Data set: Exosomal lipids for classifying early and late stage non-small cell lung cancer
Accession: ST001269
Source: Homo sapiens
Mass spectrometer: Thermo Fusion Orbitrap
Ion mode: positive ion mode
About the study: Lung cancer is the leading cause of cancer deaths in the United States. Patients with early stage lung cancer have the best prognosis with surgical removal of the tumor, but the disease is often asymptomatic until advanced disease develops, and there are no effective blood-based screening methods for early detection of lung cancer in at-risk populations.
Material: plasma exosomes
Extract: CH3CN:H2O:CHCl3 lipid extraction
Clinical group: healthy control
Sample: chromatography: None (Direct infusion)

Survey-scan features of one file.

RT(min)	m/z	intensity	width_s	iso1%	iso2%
0.96	235.206	1.6e5	81	-	-
1.05	548.504	8.9e5	118	-	-
1.05	282.279	1.4e5	32	-	-
1.14	761.580	1.4e5	70	-	-
1.23	896.718	1.3e5	38	-	-
1.41	519.320	1.4e5	59	-	-
1.41	825.694	1.2e5	43	-	-
1.50	848.770	2.2e6	27	-	-
1.50	399.250	8.7e5	22	-	-
1.50	1331.071	1.7e5	48	-	-
1.50	425.775	1.6e5	70	-	-
1.59	822.754	9.7e5	38	-	-
1.59	814.624	1.3e5	48	-	-
1.68	389.257	6.2e5	38	-	-
1.68	566.889	2.0e5	48	-	-
1.76	932.726	2.3e5	91	-	-
1.76	735.573	1.7e5	54	-	-
1.76	361.241	1.5e5	38	-	-
1.76	586.378	1.4e5	70	-	-
2.03	848.770	2.5e6	43	-	-
2.03	808.585	1.1e6	75	-	-
2.03	399.251	9.0e5	54	-	-
2.03	879.820	7.8e5	48	-	-
2.03	881.757	5.2e5	108	-	-
2.03	789.619	3.3e5	48	-	-
2.03	521.343	1.6e5	65	-	-
2.12	389.257	9.2e5	27	-	-
2.12	377.233	2.2e5	43	-	-
2.21	344.228	3.3e6	86	16	-
2.21	302.269	5.2e5	118	-	-
2.21	576.323	1.9e5	32	-	-
2.21	658.468	1.9e5	91	-	-
2.21	646.365	1.9e5	43	-	-
2.21	410.472	1.8e5	91	-	-
2.21	900.814	1.6e5	65	-	-
2.21	328.357	1.5e5	48	-	-
2.30	822.755	1.2e6	48	-	-
2.30	646.401	2.5e5	108	-	-
2.30	863.789	2.3e5	70	-	-
2.30	602.338	2.3e5	86	-	-
2.30	612.432	2.2e5	27	-	-
2.30	614.442	1.9e5	59	-	-
2.30	256.300	1.8e5	75	-	-
2.30	890.715	1.7e5	43	-	-
2.39	244.263	1.0e7	124	15	-
2.39	432.280	8.6e6	102	19	-
2.39	476.307	7.4e6	102	22	-
2.39	388.254	7.2e6	102	-	-
2.39	520.333	5.2e6	86	23	-
2.39	272.295	4.1e6	113	15	-
2.39	529.462	3.7e6	32	39	7
2.39	564.359	3.4e6	81	23	-
2.39	195.102	3.1e6	48	12	-
2.39	560.328	2.3e6	59	-	-
2.39	516.302	2.1e6	75	-	-
2.39	604.354	1.8e6	70	28	-
2.39	472.275	1.6e6	70	24	-
2.39	327.201	1.6e6	113	13	-
2.39	289.293	1.4e6	118	-	-
2.39	371.228	1.3e6	108	-	-
2.39	608.385	1.3e6	59	24	-
2.39	271.274	1.3e6	97	14	-
2.39	428.249	1.2e6	75	-	-
2.39	648.380	1.2e6	59	35	-
2.39	578.514	1.1e6	32	35	-
2.39	503.325	1.0e6	22	-	-
2.39	304.285	9.9e5	108	-	-
2.39	564.499	8.8e5	32	39	-
2.39	228.269	8.4e5	86	-	-
2.39	906.710	7.7e5	113	65	-
2.39	694.496	7.6e5	54	-	-
2.39	473.399	7.0e5	27	33	-
2.39	692.406	6.5e5	81	39	-
2.39	824.770	6.0e5	108	-	-
2.39	200.237	5.8e5	48	-	-
2.39	415.254	5.8e5	102	-	-
2.39	299.306	5.6e5	65	-	-
2.39	569.454	4.8e5	38	47	-
2.39	179.107	4.7e5	32	-	-
2.39	862.684	4.7e5	81	50	-
2.39	459.280	4.0e5	54	-	-
2.39	1055.900	3.9e5	27	53	-
2.39	692.480	3.6e5	70	-	-
2.39	583.470	3.6e5	32	-	-
2.39	1057.916	3.6e5	49	83	-
2.39	223.133	3.1e5	22	-	-
2.39	283.190	3.1e5	22	-	-
2.39	736.433	3.0e5	75	-	-
2.39	161.096	2.9e5	43	-	-
2.39	470.296	2.9e5	75	-	-
2.39	696.438	2.7e5	81	-	-
2.39	217.159	2.6e5	27	-	-
2.39	301.205	2.6e5	65	-	-
2.39	446.260	2.5e5	97	-	-
2.39	221.117	2.5e5	70	-	-
2.39	584.473	2.5e5	27	-	-
2.39	282.279	2.4e5	27	-	-
2.39	580.494	2.4e5	22	-	-
2.39	277.180	2.3e5	102	-	-
2.39	367.196	2.3e5	32	-	-
2.39	490.286	2.2e5	54	-	-
2.39	700.484	2.2e5	102	-	-
2.39	532.297	2.2e5	22	-	-
2.39	491.410	2.2e5	32	-	-
2.39	462.291	2.2e5	32	-	-
2.39	653.415	1.8e5	22	-	-
2.39	411.223	1.8e5	43	-	-
2.39	301.285	1.7e5	32	-	-
2.39	313.210	1.7e5	32	-	-
2.39	935.745	1.7e5	102	-	-
2.48	219.174	1.1e7	27	15	-
2.48	193.122	3.0e6	27	11	-
2.48	221.154	1.5e6	27	-	-
2.48	279.232	7.0e5	27	-	-
2.48	209.117	5.6e5	27	-	-
2.48	255.159	4.8e5	27	-	-
2.48	249.185	4.3e5	32	-	-
2.48	173.449	4.2e5	86	-	-
2.48	606.546	3.7e5	38	-	-
2.48	291.195	3.4e5	32	-	-
2.48	562.343	3.3e5	86	-	-
2.48	1090.937	3.2e5	43	77	-
2.48	690.427	2.7e5	75	-	-
2.48	534.312	2.3e5	108	-	-
2.48	205.159	2.3e5	49	-	-
2.48	455.249	2.3e5	48	-	-
2.48	460.275	2.2e5	27	-	-
2.76	202.080	1.1e3	23	-	-
2.76	205.097	1.0e3	23	-	-
2.76	216.081	6.9e2	23	-	-
2.76	190.073	6.6e2	23	-	-
2.76	201.640	4.6e2	23	-	-
2.76	205.088	4.4e2	23	-	-
2.86	202.078	5.7e5	23	-	-
2.86	205.101	1.3e3	23	-	-
2.86	200.062	1.3e3	23	-	-
2.86	192.093	9.2e2	23	-	-
2.86	206.109	5.4e2	23	-	-
2.95	214.065	1.1e3	23	-	-
3.43	808.585	9.8e5	44	-	-
3.43	824.770	6.0e5	27	-	-
3.43	649.466	2.0e5	92	-	-
3.43	685.415	1.9e5	49	-	-
3.52	881.757	5.2e5	113	-	-
3.52	895.715	2.2e5	199	-	-
3.52	696.577	1.8e5	43	-	-
3.52	1205.215	1.7e5	33	-	-
3.52	732.610	1.5e5	54	-	-
3.52	591.430	1.5e5	81	-	-
3.52	573.440	1.4e5	32	-	-
3.52	703.654	1.3e5	75	-	-
3.61	810.601	2.6e6	54	-	-
3.61	879.820	7.0e5	38	-	-
3.61	789.619	3.9e5	97	-	-
3.61	173.448	3.1e5	66	-	-
3.61	904.744	1.8e5	54	-	-
3.61	385.775	1.2e5	43	-	-
3.61	799.669	1.2e5	38	-	-
3.61	852.713	1.2e5	27	-	-
3.70	761.588	1.4e6	38	-	-
3.70	822.754	1.2e6	38	-	-
3.70	778.590	2.9e5	151	-	-
3.70	635.456	1.9e5	124	-	-
3.70	789.611	1.6e5	54	-	-
3.70	736.543	1.6e5	59	-	-
3.70	792.590	1.6e5	75	-	-
3.70	586.438	1.5e5	75	-	-
3.70	827.710	1.5e5	32	-	-
3.70	615.385	1.5e5	134	-	-
3.70	448.233	1.5e5	81	-	-
3.70	537.165	1.4e5	48	-	-
3.70	684.203	1.3e5	54	-	-
3.70	540.447	1.2e5	75	-	-
3.79	848.770	2.7e6	75	-	-
3.79	933.729	2.1e5	32	-	-
3.79	463.801	2.1e5	140	-	-
3.79	336.326	2.0e5	194	-	-
3.79	723.601	1.7e5	38	-	-
3.79	488.301	1.7e5	70	-	-
3.79	688.603	1.6e5	48	-	-
3.79	948.720	1.6e5	43	-	-
3.79	723.508	1.4e5	54	-	-
3.79	810.557	1.4e5	70	-	-
3.79	529.385	1.3e5	65	-	-
3.79	675.544	1.2e5	48	-	-
3.79	230.175	1.2e5	48	-	-
3.88	503.325	1.0e6	54	-	-
3.88	764.574	8.3e5	38	-	-
3.88	337.235	2.0e5	167	-	-
3.88	927.820	1.8e5	167	-	-
3.88	344.226	1.7e5	70	-	-
3.88	907.852	1.7e5	172	-	-
3.88	586.378	1.5e5	81	-	-
3.88	446.254	1.4e5	43	-	-
3.88	700.410	1.3e5	27	-	-
3.88	299.162	1.3e5	81	-	-
3.97	808.584	9.1e5	22	-	-
3.97	521.343	1.8e5	118	-	-
3.97	420.276	1.6e5	65	-	-
3.97	848.761	1.5e5	60	-	-
